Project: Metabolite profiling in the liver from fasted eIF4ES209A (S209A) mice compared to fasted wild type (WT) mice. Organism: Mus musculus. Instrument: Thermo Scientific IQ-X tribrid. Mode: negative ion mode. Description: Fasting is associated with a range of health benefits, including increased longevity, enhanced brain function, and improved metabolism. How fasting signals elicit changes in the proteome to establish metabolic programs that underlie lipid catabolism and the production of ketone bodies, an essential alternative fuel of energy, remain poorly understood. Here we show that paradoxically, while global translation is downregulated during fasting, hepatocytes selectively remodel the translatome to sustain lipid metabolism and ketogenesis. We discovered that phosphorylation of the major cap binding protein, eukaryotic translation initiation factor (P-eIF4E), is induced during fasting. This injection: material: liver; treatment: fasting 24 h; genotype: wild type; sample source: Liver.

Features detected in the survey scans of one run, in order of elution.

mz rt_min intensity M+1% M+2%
188.093 5.09 3.3e4 - -
86.025 5.09 1.7e4 - -
176.817 5.09 1.2e4 - -
162.077 5.09 1.1e4 - -
282.111 5.09 1.1e4 - -
155.083 5.09 9.6e3 - -
178.055 5.09 8.6e3 - -
224.166 5.11 1.4e5 14 -
169.098 5.11 1.3e5 8 -
109.041 5.11 9.4e4 - -
142.999 5.11 5.6e4 - -
118.051 5.11 4.3e4 - -
175.025 5.11 3.3e4 - -
159.078 5.11 2.7e4 - -
406.135 5.11 2.3e4 - -
176.093 5.11 2.1e4 - -
156.043 5.11 1.4e4 - -
158.046 5.11 1.3e4 - -
308.078 5.11 1.3e4 - -
146.046 5.14 1.2e5 5 -
384.153 5.14 6.1e4 17 -
278.125 5.14 5.1e4 12 -
769.312 5.14 4.0e4 34 -
307.105 5.14 3.5e4 - -
470.189 5.14 3.3e4 18 -
281.089 5.14 3.1e4 - -
190.072 5.14 3.1e4 - -
738.270 5.14 2.4e4 - -
128.072 5.14 2.4e4 - -
652.234 5.14 2.2e4 - -
116.075 5.14 2.2e4 - -
121.051 5.14 1.8e4 - -
202.109 5.14 1.8e4 - -
158.119 5.14 1.5e4 - -
855.349 5.14 1.4e4 - -
464.171 5.14 1.0e4 - -
91.024 5.14 8.5e3 - -
478.162 5.16 6.7e4 21 -
267.060 5.16 5.5e4 - -
267.057 5.16 4.0e4 13 -
184.098 5.16 2.8e4 - -
557.136 5.16 1.6e4 - -
241.108 5.16 1.1e4 - -
295.068 5.16 9.3e3 - -
365.051 5.16 9.0e3 - -
267.100 5.16 8.6e3 - -
289.056 5.19 3.6e4 - -
158.082 5.19 2.4e4 - -
889.258 5.19 1.1e4 - -
263.040 5.19 9.0e3 - -
88.988 5.22 9.6e4 - -
76.238 5.22 2.7e4 - -
203.542 5.22 2.0e4 - -
76.239 5.22 2.0e4 - -
825.203 5.22 8.8e3 - -
408.091 5.24 1.1e5 17 7
337.044 5.24 4.7e4 13 -
151.019 5.24 3.7e4 - -
366.104 5.24 2.5e4 - -
301.141 5.24 1.9e4 - -
708.124 5.24 1.6e4 - -
441.089 5.24 1.3e4 - -
419.107 5.24 9.6e3 - -
294.101 5.24 8.5e3 - -
170.997 5.27 7.1e4 - -
367.118 5.27 2.4e4 - -
151.017 5.27 1.2e4 - -
155.002 5.27 1.2e4 - -
392.530 5.27 1.1e4 - -
323.030 5.27 1.0e4 - -
232.950 5.27 9.0e3 - -
173.093 5.29 1.0e5 8 -
152.023 5.29 8.6e4 - -
108.020 5.29 6.5e4 - -
250.951 5.29 6.1e4 10 -
199.098 5.29 5.8e4 9 -
341.016 5.29 1.5e4 - -
214.022 5.29 1.3e4 - -
249.003 5.29 1.1e4 - -
150.018 5.29 9.9e3 - -
230.952 5.29 9.2e3 - -
139.007 5.29 9.1e3 - -
137.036 5.32 1.3e5 6 -
325.042 5.32 6.4e4 - -
362.114 5.32 6.3e4 12 -
300.040 5.32 4.9e4 8 -
196.029 5.32 4.5e4 - -
305.029 5.32 3.6e4 - -
215.067 5.32 2.8e4 - -
303.059 5.32 2.3e4 - -
99.045 5.32 1.5e4 - -
134.028 5.32 1.2e4 - -
126.031 5.32 1.2e4 - -
151.038 5.32 1.1e4 - -
256.119 5.32 1.1e4 - -
100.040 5.35 3.3e4 - -
93.046 5.35 3.2e4 - -
152.002 5.35 1.9e4 - -
182.057 5.35 1.1e4 - -
82.954 5.35 1.0e4 - -
254.015 5.37 2.5e4 - -
137.987 5.37 1.3e4 - -
350.109 5.37 1.2e4 - -
444.121 5.37 1.1e4 - -
128.010 5.37 1.0e4 - -
340.070 5.37 9.9e3 - -
418.184 5.37 9.5e3 - -
215.056 5.40 6.6e4 12 -
157.051 5.40 5.3e4 7 -
113.024 5.40 5.2e4 - -
206.067 5.40 4.5e4 - -
199.038 5.40 4.3e4 - -
114.936 5.40 4.3e4 - -
192.034 5.40 3.1e4 - -
229.072 5.40 2.8e4 - -
218.067 5.40 2.7e4 - -
314.161 5.40 2.5e4 - -
345.023 5.40 2.1e4 - -
223.082 5.40 2.1e4 - -
185.082 5.40 1.3e4 - -
418.129 5.40 1.3e4 - -
201.035 5.40 1.2e4 - -
231.087 5.40 1.1e4 - -
262.987 5.40 1.1e4 - -
97.030 5.40 9.0e3 - -
140.072 5.42 1.4e5 9 -
121.030 5.42 9.3e4 9 -
116.929 5.42 8.5e4 - -
184.062 5.42 6.3e4 - -
124.991 5.42 5.9e4 - -
390.134 5.42 4.1e4 22 -
365.135 5.42 2.5e4 - -
105.936 5.42 1.8e4 - -
111.000 5.42 1.4e4 - -
236.005 5.42 1.3e4 - -
113.036 5.42 1.2e4 - -
107.934 5.42 8.9e3 - -
202.108 5.45 5.0e4 - -
100.986 5.45 3.6e4 - -
145.062 5.45 3.0e4 - -
212.835 5.45 1.8e4 - -
270.101 5.45 1.6e4 - -
233.078 5.45 1.4e4 - -
163.068 5.45 1.3e4 - -
95.980 5.45 1.2e4 - -
206.047 5.45 1.1e4 - -
364.084 5.45 1.1e4 - -
187.085 5.45 9.2e3 - -
163.066 5.45 9.0e3 - -
117.929 5.45 9.0e3 - -
163.070 5.45 8.9e3 - -
322.046 5.47 1.2e5 7 -
80.965 5.47 6.8e4 - -
127.076 5.47 6.1e4 - -
96.009 5.47 3.9e4 - -
217.108 5.47 3.8e4 - -
230.103 5.47 2.9e4 - -
114.020 5.47 2.7e4 - -
255.110 5.47 2.0e4 - -
214.833 5.47 1.9e4 - -
95.025 5.47 1.6e4 - -
374.086 5.47 1.5e4 - -
365.084 5.47 1.2e4 - -
136.040 5.47 1.1e4 - -
201.041 5.47 9.4e3 - -
123.902 5.50 1.4e5 - -
105.019 5.50 1.2e5 - -
222.098 5.50 4.0e4 - -
305.020 5.50 3.2e4 - -
225.064 5.50 2.1e4 - -
283.078 5.50 2.0e4 - -
324.112 5.50 1.5e4 - -
155.071 5.50 9.0e3 - -
302.055 5.53 1.1e5 - -
125.900 5.53 5.9e4 - -
414.170 5.53 3.5e4 - -
254.034 5.53 3.0e4 - -
225.099 5.53 2.8e4 - -
302.088 5.53 1.9e4 - -
223.798 5.53 1.3e4 - -
116.051 5.53 1.1e4 - -
221.800 5.53 1.1e4 - -
123.045 5.53 1.1e4 - -
358.187 5.53 1.0e4 - -
159.093 5.53 9.8e3 - -
204.080 5.53 8.8e3 - -
225.796 5.53 8.7e3 - -
254.103 5.53 8.5e3 - -
247.094 5.53 8.4e3 - -
259.130 5.55 1.4e5 13 -
91.030 5.55 8.5e4 - -
258.075 5.55 5.9e4 - -
204.051 5.55 3.8e4 - -
197.082 5.55 2.7e4 - -
268.050 5.55 2.7e4 - -
260.072 5.55 2.1e4 - -
125.036 5.55 1.9e4 - -
127.897 5.55 1.9e4 - -
124.040 5.55 1.6e4 - -
81.046 5.55 1.3e4 - -
344.147 5.55 1.2e4 - -
404.167 5.55 1.1e4 - -
298.093 5.55 1.0e4 - -
132.067 5.58 9.9e4 - -
495.119 5.58 9.0e4 23 -
348.087 5.58 7.4e4 14 -
154.051 5.58 5.7e4 - -
173.540 5.58 4.0e4 - -
110.061 5.58 3.6e4 - -
152.535 5.58 1.6e4 - -
799.326 5.58 1.1e4 - -
203.091 5.58 1.0e4 - -
399.159 5.58 9.7e3 - -
181.037 5.58 8.5e3 - -
213.017 5.60 1.5e5 7 34
220.083 5.60 8.9e4 - -
242.078 5.60 5.2e4 - -
319.097 5.60 3.8e4 - -
704.149 5.60 2.0e4 - -
297.004 5.60 1.7e4 - -
89.026 5.60 1.2e4 - -
293.114 5.63 2.4e4 - -
278.055 5.63 1.4e4 - -
201.077 5.63 1.2e4 - -
306.148 5.63 1.1e4 - -
390.098 5.63 9.5e3 - -
287.088 5.63 8.9e3 - -
392.168 5.63 8.6e3 - -
136.863 5.66 1.3e5 - -
167.837 5.66 1.3e5 - -
135.895 5.66 9.8e4 - -
171.831 5.66 8.3e4 - -
362.103 5.66 7.5e4 15 -
137.892 5.66 3.2e4 - -
96.972 5.66 2.7e4 - -
173.829 5.66 2.0e4 - -
138.860 5.66 2.0e4 - -
613.303 5.66 1.8e4 41 -
246.081 5.66 1.5e4 28 -
198.980 5.66 1.5e4 - -
244.119 5.66 1.3e4 - -
179.060 5.66 1.2e4 - -
98.969 5.66 1.1e4 - -
275.088 5.66 1.0e4 - -
296.081 5.66 9.9e3 - -
305.045 5.66 9.1e3 - -
218.067 5.66 8.4e3 - -
119.035 5.68 6.9e4 - -
229.000 5.68 2.4e4 - -
153.030 5.68 2.4e4 - -
205.083 5.71 5.4e4 - -
338.109 5.71 5.0e4 14 -
290.099 5.71 4.7e4 - -
93.045 5.71 2.2e4 - -
305.081 5.71 1.8e4 - -
360.087 5.71 1.2e4 - -
125.097 5.71 1.1e4 - -
187.072 5.73 9.0e4 - -
192.051 5.73 7.1e4 - -
321.130 5.73 4.7e4 - -
196.065 5.73 4.6e4 - -
189.004 5.73 3.8e4 - -
145.062 5.73 3.6e4 - -
310.097 5.73 3.2e4 - -
197.808 5.73 2.0e4 - -
195.811 5.73 1.8e4 - -
212.023 5.73 1.8e4 - -
153.869 5.73 1.7e4 - -
227.007 5.73 1.5e4 - -
227.010 5.73 1.4e4 - -
171.103 5.73 1.3e4 - -
241.083 5.73 1.3e4 - -
155.866 5.73 1.1e4 - -
243.146 5.73 1.1e4 - -
198.088 5.73 1.0e4 - -
304.086 5.73 1.0e4 - -
120.067 5.73 9.5e3 - -
199.805 5.73 9.3e3 - -
162.023 5.73 9.3e3 - -
189.040 5.76 5.6e4 - -
206.067 5.76 2.7e4 - -
242.103 5.76 2.4e4 - -
302.066 5.76 2.3e4 - -
196.048 5.76 2.0e4 - -
227.002 5.76 1.6e4 - -
303.050 5.76 1.1e4 - -
167.013 5.79 9.8e4 - -
269.055 5.79 7.0e4 - -
195.051 5.79 6.9e4 7 -
224.981 5.79 6.6e4 - -
146.082 5.79 6.6e4 - -
172.001 5.79 4.8e4 - -
242.991 5.79 4.5e4 - -
204.999 5.79 4.4e4 - -
201.088 5.79 3.8e4 - -
202.120 5.79 3.5e4 - -
215.033 5.79 3.5e4 - -
159.066 5.79 3.0e4 - -
271.052 5.79 2.4e4 - -
236.060 5.79 2.3e4 - -
246.110 5.79 2.1e4 - -
222.044 5.79 2.0e4 - -
226.978 5.79 1.9e4 - -
233.078 5.79 1.8e4 - -
124.988 5.79 1.6e4 - -
244.988 5.79 1.6e4 - -
190.072 5.79 1.5e4 - -
302.161 5.79 1.4e4 - -
434.160 5.79 1.3e4 - -
260.089 5.79 1.3e4 - -
143.046 5.79 1.2e4 - -
210.932 5.79 1.1e4 - -
172.062 5.79 8.9e3 - -
163.986 5.79 8.6e3 - -
158.009 5.79 8.4e3 - -
251.077 5.79 8.4e3 - -
244.023 5.79 8.4e3 - -
304.016 5.79 8.3e3 - -
392.077 5.79 8.3e3 - -
258.075 5.81 1.2e5 - -
92.928 5.81 8.3e4 - -
298.060 5.81 8.1e4 - -
94.925 5.81 6.6e4 - -
133.014 5.81 6.5e4 - -
115.004 5.81 4.4e4 - -
269.009 5.81 3.9e4 - -
132.946 5.81 3.6e4 - -
242.115 5.81 3.6e4 - -
166.018 5.81 3.6e4 - -
272.994 5.81 3.5e4 - -
208.935 5.81 3.1e4 - -
235.022 5.81 2.7e4 - -
247.014 5.81 2.3e4 - -
290.088 5.81 2.1e4 - -
190.036 5.81 1.8e4 - -
201.053 5.81 1.8e4 - -
154.999 5.81 1.2e4 - -
306.051 5.81 1.2e4 - -
154.062 5.81 1.2e4 - -
153.092 5.81 1.2e4 - -
134.943 5.81 1.1e4 - -
211.039 5.81 1.1e4 - -
96.922 5.81 1.0e4 - -
128.983 5.81 9.9e3 - -
299.100 5.81 9.5e3 - -
130.999 5.81 9.4e3 - -
330.156 5.81 9.2e3 - -
171.006 5.81 8.9e3 - -
254.053 5.81 8.3e3 - -
132.030 5.84 1.1e5 - -
71.014 5.84 8.6e4 - -
270.065 5.84 6.9e4 - -
117.019 5.84 6.0e4 - -
116.983 5.84 4.0e4 - -
260.072 5.84 3.9e4 - -
463.150 5.84 3.9e4 16 -
274.130 5.84 3.7e4 - -
194.906 5.84 2.6e4 - -
417.180 5.84 2.3e4 - -
88.004 5.84 2.3e4 - -
344.028 5.84 2.2e4 - -
222.098 5.84 2.2e4 - -
206.031 5.84 2.1e4 - -
162.041 5.84 1.8e4 - -
108.902 5.84 1.7e4 - -
188.952 5.84 1.7e4 - -
184.986 5.84 1.6e4 - -
160.025 5.84 1.6e4 - -
204.015 5.84 1.4e4 - -
554.204 5.84 1.4e4 - -
214.996 5.84 1.3e4 - -
228.010 5.84 1.3e4 - -
190.949 5.84 1.1e4 - -
216.088 5.84 1.0e4 - -
273.109 5.84 9.8e3 - -
305.020 5.84 9.6e3 - -
130.015 5.84 8.8e3 - -
169.020 5.86 1.4e5 8 -
181.029 5.86 1.2e5 - -
204.051 5.86 8.2e4 - -
114.020 5.86 7.6e4 - -
192.088 5.86 7.5e4 - -
112.988 5.86 4.6e4 - -
226.012 5.86 4.0e4 - -
161.009 5.86 3.6e4 - -
99.926 5.86 1.6e4 - -
217.072 5.86 1.4e4 - -
308.099 5.86 1.3e4 - -
327.181 5.86 1.3e4 - -
245.007 5.86 1.2e4 - -
82.961 5.86 8.4e3 - -
278.088 5.89 8.7e4 - -
349.151 5.89 4.1e4 - -
209.030 5.89 2.5e4 - -
202.072 5.89 1.2e4 - -
261.055 5.89 9.0e3 - -
351.141 5.91 4.9e4 - -
252.066 5.91 4.6e4 - -
351.074 5.91 3.9e4 - -
267.109 5.91 2.4e4 - -
